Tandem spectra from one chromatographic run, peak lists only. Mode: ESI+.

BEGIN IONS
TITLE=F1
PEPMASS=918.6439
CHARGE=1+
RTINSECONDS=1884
98.0578 2
108.0337 2
119.0298 2
129.8779 2
184.0733 27
219.1742 15
353.2487 3
399.1798 100
414.0538 2
455.1713 2
455.2421 33
511.3053 31
529.1866 2
535.5022 3
547.2476 2
565.2462 7
567.3658 9
577.1456 2
623.4337 7
681.2996 2
822.6571 2
END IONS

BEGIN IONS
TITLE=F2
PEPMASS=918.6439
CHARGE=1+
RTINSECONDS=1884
399.1071 12
455.2277 10
511.2657 21
563.9954 2
565.1652 100
567.3547 4
621.1891 96
621.8976 4
623.4457 5
676.1449 3
677.2677 62
678.0546 3
733.2856 14
900.5591 3
END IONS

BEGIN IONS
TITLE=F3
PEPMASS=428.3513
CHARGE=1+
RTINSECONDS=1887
242.9892 18
270.2868 4
288.2836 19
299.1441 82
309.3358 8
311.2415 13
316.3668 5
318.8783 3
341.0076 7
353.2015 3
354.2968 30
355.1728 100
372.3171 4
392.3459 3
400.4296 3
409.3969 3
410.4432 29
411.3009 25
END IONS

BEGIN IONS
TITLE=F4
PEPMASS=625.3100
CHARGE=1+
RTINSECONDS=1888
203.1902 3
267.2384 28
268.2470 9
269.2064 18
313.3286 2
321.8666 8
323.0717 5
323.9794 15
339.2796 80
341.3497 22
343.2952 2
512.3517 5
513.3201 8
517.3921 2
533.4339 3
567.4366 3
568.3547 30
569.3580 100
578.4635 6
579.5088 4
606.5875 5
607.6817 27
608.3058 63
END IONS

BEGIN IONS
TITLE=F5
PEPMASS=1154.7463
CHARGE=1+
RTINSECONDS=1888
130.9508 6
151.1318 6
165.0543 27
176.0596 6
205.1212 8
219.1747 59
221.1170 46
258.8960 6
415.1744 50
439.9068 7
471.2362 19
527.3002 17
563.2252 41
563.3441 8
579.2227 100
619.2894 20
635.2861 63
675.3489 18
691.3464 54
727.2766 17
731.4178 16
745.2998 7
747.4110 61
783.3463 9
803.4726 27
839.3964 10
859.5325 19
1057.2292 6
END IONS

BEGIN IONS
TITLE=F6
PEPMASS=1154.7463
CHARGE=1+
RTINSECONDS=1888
563.2103 3
579.2220 9
619.3724 3
635.2922 10
675.4516 4
691.3636 12
731.5055 7
745.2653 100
747.4813 15
801.2556 99
801.9936 3
803.4021 8
839.4205 2
857.3023 75
857.9922 5
859.4786 7
895.5305 6
913.4035 37
951.5357 11
968.8439 2
969.5671 9
1007.6339 6
1063.7534 2
END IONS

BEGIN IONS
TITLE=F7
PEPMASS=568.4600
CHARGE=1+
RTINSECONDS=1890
104.1070 100
105.1103 31
106.1105 3
124.9998 4
184.0732 19
185.0772 7
186.0779 4
195.1374 4
281.1749 2
298.3104 22
316.3212 2
344.3159 3
358.2230 2
368.3519 4
456.2008 2
512.2628 4
568.4581 55
END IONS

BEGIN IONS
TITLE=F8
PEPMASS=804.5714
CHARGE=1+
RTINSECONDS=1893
184.0109 8
605.5638 100
606.2762 3
619.5706 20
770.6171 2
786.6337 13
END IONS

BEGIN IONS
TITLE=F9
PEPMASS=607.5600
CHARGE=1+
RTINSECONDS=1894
247.1927 4
248.1997 4
249.2177 2
265.2213 18
266.2148 21
267.2295 11
268.2332 7
321.2657 3
322.2681 4
495.2711 9
532.5517 5
533.5975 2
551.3281 100
552.0411 5
589.4916 3
END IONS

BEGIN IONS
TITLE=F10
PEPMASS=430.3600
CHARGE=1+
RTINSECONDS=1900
98.9842 23
208.9524 3
311.2942 100
328.2706 3
360.0294 4
413.0768 2
END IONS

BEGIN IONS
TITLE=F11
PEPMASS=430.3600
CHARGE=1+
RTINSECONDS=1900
165.0610 3
243.0558 3
244.0971 6
245.0445 4
299.3701 10
300.1653 26
301.1096 31
311.2682 100
312.3361 3
318.7534 4
320.8865 7
328.2311 4
341.0616 2
342.0164 8
343.0658 4
355.3338 8
356.3162 32
357.1790 50
374.2921 4
411.3521 3
412.3564 18
413.2294 21
END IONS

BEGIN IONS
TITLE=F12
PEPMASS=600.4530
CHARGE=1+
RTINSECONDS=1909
184.1799 2
203.1055 6
240.2036 3
263.1253 2
269.1859 8
270.2186 8
311.3480 2
313.2424 100
314.2457 92
327.1184 2
343.3297 4
344.3091 4
368.3397 4
387.3311 3
453.4267 3
459.2037 2
476.3450 3
516.3755 5
526.3354 3
543.3650 8
544.3536 57
554.4732 4
564.4983 4
565.4664 3
570.4793 3
582.4243 34
583.4385 29
591.4988 3
END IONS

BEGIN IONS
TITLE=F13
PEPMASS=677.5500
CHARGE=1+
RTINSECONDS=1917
184.0732 100
185.0769 28
186.0777 12
END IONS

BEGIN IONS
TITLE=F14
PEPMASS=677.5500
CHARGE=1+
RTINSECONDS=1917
184.0245 100
185.0348 36
186.0580 15
621.4103 7
659.5588 20
END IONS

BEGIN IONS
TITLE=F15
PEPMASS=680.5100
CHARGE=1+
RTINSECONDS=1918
124.9999 3
184.0731 100
185.0769 27
186.0774 12
END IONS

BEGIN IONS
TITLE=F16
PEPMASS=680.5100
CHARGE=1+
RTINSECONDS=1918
184.0070 100
184.9864 30
185.9892 11
624.3993 8
662.4933 2
END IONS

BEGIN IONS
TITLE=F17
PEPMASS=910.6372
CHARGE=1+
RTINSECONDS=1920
184.0731 27
203.0511 2
265.0078 3
283.0187 100
284.0218 16
286.9887 4
341.3045 6
342.3082 3
628.5349 5
650.5203 15
END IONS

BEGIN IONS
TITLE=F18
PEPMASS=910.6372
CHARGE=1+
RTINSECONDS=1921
282.9989 20
284.0424 3
628.5813 10
649.5810 15
650.5861 100
668.6397 5
892.7783 6
893.7045 3
910.6300 4
END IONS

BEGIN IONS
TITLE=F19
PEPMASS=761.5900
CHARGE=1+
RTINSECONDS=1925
184.0145 100
185.0137 15
281.0967 2
506.4383 62
507.4270 41
508.4594 2
523.3619 3
576.5136 5
578.4135 3
607.5895 13
620.6040 4
743.6059 7
761.5853 32
END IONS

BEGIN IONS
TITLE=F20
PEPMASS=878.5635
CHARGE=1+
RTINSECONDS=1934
184.0181 100
536.5103 14
550.3574 5
568.3983 6
577.5126 6
578.5197 7
579.6001 9
603.6142 2
604.6505 6
605.5979 4
693.6376 3
860.6205 63
861.6542 5
END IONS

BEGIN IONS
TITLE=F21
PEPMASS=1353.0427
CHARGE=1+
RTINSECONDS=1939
657.5059 2
675.5494 76
677.5862 2
678.5320 85
689.6096 3
692.5789 8
858.5405 2
860.7714 3
861.6147 100
END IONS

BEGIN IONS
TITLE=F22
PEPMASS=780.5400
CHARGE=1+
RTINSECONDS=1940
122.0713 5
124.9998 2
184.0732 100
185.0769 21
186.0776 8
233.1901 4
408.2927 4
529.3565 10
530.3597 7
547.3669 18
548.3699 14
END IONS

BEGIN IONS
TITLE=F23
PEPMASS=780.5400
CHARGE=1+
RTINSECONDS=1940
184.0198 79
185.0041 17
186.0112 5
529.3914 20
530.3947 9
547.3973 100
548.3663 43
549.0276 2
639.6273 2
END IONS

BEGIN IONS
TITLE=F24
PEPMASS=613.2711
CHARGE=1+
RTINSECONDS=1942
239.1536 44
239.7657 2
327.2298 4
339.9645 17
557.3830 8
594.7034 3
596.1503 100
596.7916 3
END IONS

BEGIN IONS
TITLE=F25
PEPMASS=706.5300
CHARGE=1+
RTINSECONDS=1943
184.0002 100
184.9714 17
186.0083 6
331.2604 2
339.9420 9
349.2994 6
523.9503 3
538.1599 2
552.1799 2
566.1619 3
580.1669 3
594.2935 3
608.2397 2
622.2294 2
650.4060 12
END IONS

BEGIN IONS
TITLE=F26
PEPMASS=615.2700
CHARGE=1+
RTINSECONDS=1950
239.1628 28
240.2072 11
241.2159 10
339.9285 5
341.1046 8
341.9828 13
555.4211 2
558.5006 3
559.4633 3
596.5555 4
597.6125 14
598.2504 100
END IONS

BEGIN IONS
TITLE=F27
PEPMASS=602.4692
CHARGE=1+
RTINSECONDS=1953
163.2124 5
239.1488 4
247.2707 3
263.2107 5
265.2220 12
271.2776 4
313.2217 19
314.3187 13
316.2860 3
319.2971 6
321.2574 3
340.3306 4
341.3237 7
342.3005 7
345.3240 8
346.3212 4
362.3676 3
475.3134 3
515.3597 6
529.5531 4
545.4220 5
546.4291 19
567.4546 9
570.4864 100
583.6298 4
584.4886 19
585.5175 10
593.4379 9
END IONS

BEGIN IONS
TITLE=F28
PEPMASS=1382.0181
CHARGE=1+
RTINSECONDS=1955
678.5223 97
692.4830 11
704.5394 100
705.5248 3
718.5188 16
861.6608 5
887.6080 7
1323.0262 5
END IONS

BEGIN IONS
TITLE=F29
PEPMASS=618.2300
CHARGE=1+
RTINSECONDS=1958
240.2798 5
241.2630 6
259.2256 5
264.2693 10
265.2786 10
273.2416 13
277.1623 10
279.2132 12
280.1575 15
307.2467 5
309.3378 6
333.2909 10
335.3676 6
341.3019 100
342.2477 19
477.4200 7
484.2842 6
543.4451 5
558.3328 8
561.4206 27
562.3746 47
574.3585 9
582.5186 11
583.4074 5
599.5074 40
600.4987 72
601.3383 92
609.7480 13
END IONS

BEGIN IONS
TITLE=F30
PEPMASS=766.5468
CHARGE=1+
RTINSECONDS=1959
184.0033 100
184.8235 4
403.2675 3
583.4099 3
625.5609 24
748.5639 10
749.5243 4
END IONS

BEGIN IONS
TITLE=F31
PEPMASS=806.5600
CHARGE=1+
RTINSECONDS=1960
184.0164 100
184.9757 16
186.0174 4
605.5815 3
606.5859 6
607.5819 22
620.6265 2
621.5830 12
665.6230 3
788.6614 13
END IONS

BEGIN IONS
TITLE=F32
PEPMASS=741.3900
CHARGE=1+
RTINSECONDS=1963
184.0027 11
265.2251 4
303.2247 3
365.3302 3
600.5348 12
604.5918 4
605.5648 4
617.5197 4
678.3838 4
682.5620 3
706.5314 3
722.8748 4
723.7338 16
724.3936 100
END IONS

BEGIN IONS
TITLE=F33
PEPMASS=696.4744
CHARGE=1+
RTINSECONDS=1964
184.0729 27
185.0763 7
186.0784 3
209.7943 2
227.7767 2
250.2531 13
262.2525 100
272.2604 2
280.2627 7
311.2958 3
504.4747 3
516.4771 10
518.4911 5
528.2585 3
584.3188 8
640.3907 2
END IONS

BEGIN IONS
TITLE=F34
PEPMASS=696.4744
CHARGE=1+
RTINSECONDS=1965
184.0185 4
262.2145 5
504.4713 6
516.4818 100
518.5276 9
534.5131 44
584.3665 2
639.3850 2
640.4070 26
648.4829 5
678.7581 10
679.4787 80
END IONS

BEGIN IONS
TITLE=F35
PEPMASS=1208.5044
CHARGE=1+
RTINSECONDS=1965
358.3138 12
408.7073 8
441.4875 12
572.4538 12
668.3057 11
674.4267 15
691.5179 27
701.5568 9
703.7067 18
727.7264 9
837.4600 19
893.5714 13
894.4778 11
949.2681 29
983.7364 10
984.6511 11
1054.8663 12
1078.8196 11
1081.7714 11
1090.5226 21
1121.6658 17
1125.9358 13
1137.9553 10
1145.7985 12
1161.8397 11
1165.8242 14
1189.6331 18
1191.1348 100
END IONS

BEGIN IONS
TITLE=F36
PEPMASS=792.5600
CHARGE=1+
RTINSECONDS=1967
184.0187 7
605.5908 13
606.6168 19
607.5734 100
608.3085 4
651.5283 2
774.5892 4
END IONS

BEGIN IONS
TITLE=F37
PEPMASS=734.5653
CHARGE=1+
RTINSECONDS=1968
183.9988 100
184.9813 3
482.3396 2
496.3504 13
549.4810 6
593.4918 3
716.5794 93
717.5630 2
END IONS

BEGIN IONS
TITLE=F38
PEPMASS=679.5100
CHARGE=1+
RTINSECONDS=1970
184.0299 100
185.0043 20
567.3287 15
607.4240 3
623.4091 93
661.4771 3
END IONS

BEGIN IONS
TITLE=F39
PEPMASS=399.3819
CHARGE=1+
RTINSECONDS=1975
95.0859 2
97.1011 3
109.1011 3
119.0854 5
175.0148 3
249.0306 6
291.0773 5
343.0724 100
343.2221 3
381.3520 4
END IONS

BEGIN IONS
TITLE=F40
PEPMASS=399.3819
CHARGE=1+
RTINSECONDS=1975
93.0360 15
97.0901 24
111.1038 26
125.0838 22
139.0869 19
153.1156 13
167.1551 11
181.1518 12
195.2015 10
197.1928 5
199.0351 6
209.1559 15
211.1737 7
223.2553 9
225.1987 7
237.2042 8
255.1686 10
273.1947 7
287.2690 7
299.1476 31
307.2660 34
325.3428 24
339.1768 6
343.0911 88
344.1335 6
353.2946 6
363.3547 6
381.3348 100
END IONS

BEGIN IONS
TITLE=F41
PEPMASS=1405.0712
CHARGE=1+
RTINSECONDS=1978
701.6086 64
704.5676 82
715.7974 2
718.6077 6
887.6166 100
END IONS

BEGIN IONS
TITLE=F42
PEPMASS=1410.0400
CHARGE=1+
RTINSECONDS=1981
704.5706 59
705.5450 100
706.5565 63
718.6196 10
719.5701 14
720.5791 8
887.7390 3
888.6550 7
889.7480 6
1350.9282 5
END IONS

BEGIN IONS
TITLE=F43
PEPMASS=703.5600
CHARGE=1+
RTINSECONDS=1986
183.9950 100
185.0721 30
186.0379 11
685.6036 11
END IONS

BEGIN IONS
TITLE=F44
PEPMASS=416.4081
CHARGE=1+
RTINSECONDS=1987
119.0481 43
120.0315 27
205.0935 2
277.1390 2
278.1210 3
295.0538 7
296.1288 10
361.1490 7
398.4164 8
399.3529 100
END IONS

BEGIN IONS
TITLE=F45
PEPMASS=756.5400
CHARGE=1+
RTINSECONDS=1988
184.0254 100
185.0239 27
186.0089 11
255.2935 3
615.6094 5
697.5629 5
738.5787 4
739.6052 2
END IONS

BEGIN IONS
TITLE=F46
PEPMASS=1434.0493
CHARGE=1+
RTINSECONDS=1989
704.5298 97
718.5611 13
730.5575 100
744.6337 12
887.5901 5
913.6973 4
1375.0645 7
END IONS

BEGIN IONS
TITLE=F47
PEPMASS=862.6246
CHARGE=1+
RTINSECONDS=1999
91.9066 4
120.9669 5
146.9819 6
151.2000 4
184.0730 100
186.9481 4
207.9985 10
236.0289 9
264.2682 13
325.6789 4
344.2948 5
493.0114 4
578.8275 4
611.1877 4
768.2070 4
795.5131 5
843.7485 4
END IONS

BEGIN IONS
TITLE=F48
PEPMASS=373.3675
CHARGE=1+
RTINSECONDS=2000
93.0547 100
129.0907 15
187.0683 7
187.0996 8
195.1059 7
274.7925 8
311.7112 7
316.3208 48
317.1297 96
317.3232 23
355.2249 13
END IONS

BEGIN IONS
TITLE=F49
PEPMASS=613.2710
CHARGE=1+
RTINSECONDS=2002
239.1899 48
339.9665 18
557.3388 3
596.1960 100
END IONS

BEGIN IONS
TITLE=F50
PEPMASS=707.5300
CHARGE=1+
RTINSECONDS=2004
124.9998 4
184.0731 100
185.0768 33
186.0775 27
187.0809 4
END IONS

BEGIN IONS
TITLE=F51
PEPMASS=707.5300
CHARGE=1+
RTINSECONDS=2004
184.0135 100
184.9985 41
186.0011 28
186.9873 5
339.9517 2
651.4830 3
689.5145 3
END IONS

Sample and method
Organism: Homo sapiens
Acquired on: LTQ Orbitrap Velos
Preparation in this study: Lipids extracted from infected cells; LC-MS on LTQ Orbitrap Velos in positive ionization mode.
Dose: MOI 5
Material: cells
Treatment: mock infection
Method: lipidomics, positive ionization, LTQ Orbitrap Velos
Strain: 2B4
Time: 72 h post-infection
Study: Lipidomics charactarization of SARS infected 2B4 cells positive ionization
